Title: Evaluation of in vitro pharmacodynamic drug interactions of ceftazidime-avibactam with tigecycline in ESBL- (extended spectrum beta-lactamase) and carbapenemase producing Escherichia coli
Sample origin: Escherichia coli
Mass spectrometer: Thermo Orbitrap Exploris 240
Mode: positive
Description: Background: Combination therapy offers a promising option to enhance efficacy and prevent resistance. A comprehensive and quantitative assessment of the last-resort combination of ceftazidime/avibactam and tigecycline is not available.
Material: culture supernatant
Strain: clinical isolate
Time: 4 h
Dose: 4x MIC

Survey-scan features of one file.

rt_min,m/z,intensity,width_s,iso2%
9.85,129.0657,6.0e5,7,-
9.85,130.0860,5.2e5,108,-
9.86,465.2009,2.1e6,9,-
9.86,616.2926,1.5e6,9,-
9.89,265.0851,2.9e6,7,4
9.89,298.1870,1.6e6,12,-
9.89,626.3129,1.1e6,14,-
9.89,473.1873,6.3e5,12,-
9.89,627.4178,6.3e5,10,-
9.89,274.1395,5.1e5,10,-
9.91,370.1581,1.7e6,8,-
9.91,274.1758,8.6e5,19,-
9.91,410.1917,6.5e5,7,-
9.92,376.1711,2.6e6,9,-
9.92,287.1478,1.3e6,7,-
9.92,308.1325,5.4e5,7,-
9.94,291.1424,3.8e6,19,-
9.94,233.1130,2.7e6,9,-
9.94,483.2556,1.8e6,7,-
9.94,437.2503,1.1e6,7,-
9.94,175.1075,8.1e5,28,-
9.94,274.1870,7.2e5,9,-
9.94,571.2940,7.0e5,7,17
9.95,186.1235,3.3e6,8,-
9.95,390.1868,2.8e6,8,-
9.95,468.2083,1.7e6,7,-
9.95,408.1761,1.6e6,7,-
9.95,269.1679,1.2e6,18,-
9.95,269.1510,9.6e5,13,-
9.95,307.1163,9.6e5,18,-
9.95,488.3074,8.2e5,9,-
9.95,393.2493,4.9e5,8,-
9.97,166.0860,5.8e6,24,-
9.97,161.0919,8.9e5,10,-
10.00,260.1967,8.6e5,18,-
10.02,247.1196,1.0e6,6,-
10.03,446.2967,3.0e6,9,-
10.03,170.0922,1.5e6,18,-
10.03,284.1713,1.5e6,8,11
10.03,258.1559,8.1e5,7,-
10.05,72.0806,4.8e6,32,-
10.05,493.2498,2.7e6,6,7
10.05,148.0603,2.3e6,7,-
10.05,515.2318,9.8e5,6,-
10.05,72.0794,9.7e5,7,-
10.05,285.0843,9.6e5,8,-
10.05,248.1256,9.0e5,7,-
10.05,229.1180,7.7e5,8,-
10.06,356.1425,1.0e6,6,-
10.06,580.2814,9.8e5,5,71
10.06,624.2974,6.0e5,13,-
10.08,334.1605,3.9e6,7,-
10.08,190.1184,1.8e6,7,-
10.08,471.2192,5.4e5,9,-
10.10,475.2394,2.1e6,17,-
10.10,244.1655,5.5e5,8,-
10.11,150.0581,3.5e6,34,-
10.11,291.0971,2.1e6,8,-
10.11,120.0806,1.8e6,77,-
10.11,179.1282,1.5e6,6,-
10.11,256.1421,5.2e5,9,-
10.13,414.2091,9.2e5,8,-
10.13,357.2376,9.2e5,6,-
10.13,458.2966,7.0e5,8,-
10.14,304.1499,5.3e5,9,-
10.16,457.2399,1.4e6,13,-
10.16,751.3716,1.1e6,9,15
10.16,388.1346,9.4e5,5,-
10.16,379.2311,9.3e5,9,-
10.16,358.2463,8.4e5,7,-
10.17,104.0704,3.8e6,6,-
10.19,106.0497,1.6e6,6,-
10.19,587.2596,1.3e6,7,-
10.19,561.7978,1.2e6,11,-
10.19,191.1024,8.3e5,10,-
10.19,112.0867,6.9e5,21,-
10.19,110.0568,6.8e5,7,-
10.19,60.0442,5.5e5,8,-
10.20,118.0861,5.0e6,26,-
10.20,345.2492,2.0e6,12,-
10.20,410.1552,6.1e5,6,-
10.22,270.1808,2.4e6,13,-
10.22,269.1505,1.4e6,15,-
10.22,590.2535,8.6e5,13,-
10.22,100.0755,7.2e5,98,-
10.22,269.1727,5.9e5,14,-
10.23,568.2716,3.4e6,17,6
10.23,346.0543,1.2e6,7,-
10.23,681.3186,5.6e5,9,-
10.23,513.3136,5.3e5,10,-
10.23,354.2130,5.0e5,11,-
10.23,608.2660,4.7e5,7,-
10.25,269.1679,1.4e6,15,-
10.25,269.1520,1.2e6,17,24
10.25,271.1673,1.0e6,15,-
10.28,251.1500,3.0e6,41,-
10.28,390.1866,2.1e6,6,-
10.28,110.0711,5.2e5,14,-
10.28,669.3189,5.1e5,9,-
10.30,70.0650,5.0e6,62,-
